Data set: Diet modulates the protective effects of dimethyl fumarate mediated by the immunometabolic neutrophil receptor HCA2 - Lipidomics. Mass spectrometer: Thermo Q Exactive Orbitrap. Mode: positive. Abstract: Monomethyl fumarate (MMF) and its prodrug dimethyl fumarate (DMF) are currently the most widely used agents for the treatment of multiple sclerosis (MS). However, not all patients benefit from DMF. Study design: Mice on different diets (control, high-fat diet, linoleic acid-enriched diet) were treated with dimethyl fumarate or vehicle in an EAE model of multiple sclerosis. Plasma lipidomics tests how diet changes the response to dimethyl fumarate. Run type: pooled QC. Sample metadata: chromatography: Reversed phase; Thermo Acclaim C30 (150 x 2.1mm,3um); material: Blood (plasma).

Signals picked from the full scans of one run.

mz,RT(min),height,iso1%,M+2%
999.5743,5.02,2.5e6,57,25
473.3163,5.02,1.6e6,33,-
369.3500,5.02,1.4e6,-,-
511.2812,5.02,1.3e6,29,-
552.3080,5.02,1.2e6,29,-
1006.6596,5.02,1.0e6,70,26
579.2687,5.02,8.7e5,30,-
1067.5614,5.02,8.0e5,68,-
647.2563,5.02,7.1e5,33,-
495.2982,5.02,5.1e5,-,-
368.4236,5.02,4.9e5,-,-
784.2129,5.02,4.3e5,67,-
814.5578,5.02,3.9e5,42,-
443.1012,5.02,3.6e5,-,-
1135.5491,5.02,3.5e5,-,-
631.1623,5.02,3.1e5,46,-
878.2651,5.02,3.0e5,54,-
994.6197,5.02,2.8e5,83,58
1035.4134,5.02,2.7e5,-,-
856.2844,5.02,2.6e5,-,-
1046.4186,5.02,2.4e5,-,-
862.5449,5.02,2.4e5,-,-
866.2175,5.05,3.9e5,-,-
1023.6518,5.05,2.4e5,-,-
893.5693,5.05,2.3e5,-,-
621.4961,5.19,3.2e5,37,-
934.6401,5.21,5.7e6,61,21
939.5947,5.21,4.7e6,65,23
955.5685,5.21,4.5e6,61,26
633.4959,5.21,4.9e5,43,-
991.3877,5.21,4.3e5,-,-
948.7185,5.21,3.2e5,48,-
979.6263,5.21,3.0e5,-,-
1046.1686,5.21,2.8e5,-,-
426.3356,5.21,2.7e5,-,-
919.5823,5.21,2.5e5,-,-
1047.1766,5.23,3.6e5,-,-
935.6006,5.23,2.7e5,-,-
1034.9107,5.23,2.5e5,-,-
969.3748,5.27,5.0e5,-,-
